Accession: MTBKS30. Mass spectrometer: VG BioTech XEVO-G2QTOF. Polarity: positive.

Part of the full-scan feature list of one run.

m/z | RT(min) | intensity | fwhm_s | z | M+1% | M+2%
527.195 | 5.54 | 1.8e2 | 4 | - | - | -
68.991 | 12.75 | 2.8e1 | 5 | - | - | -
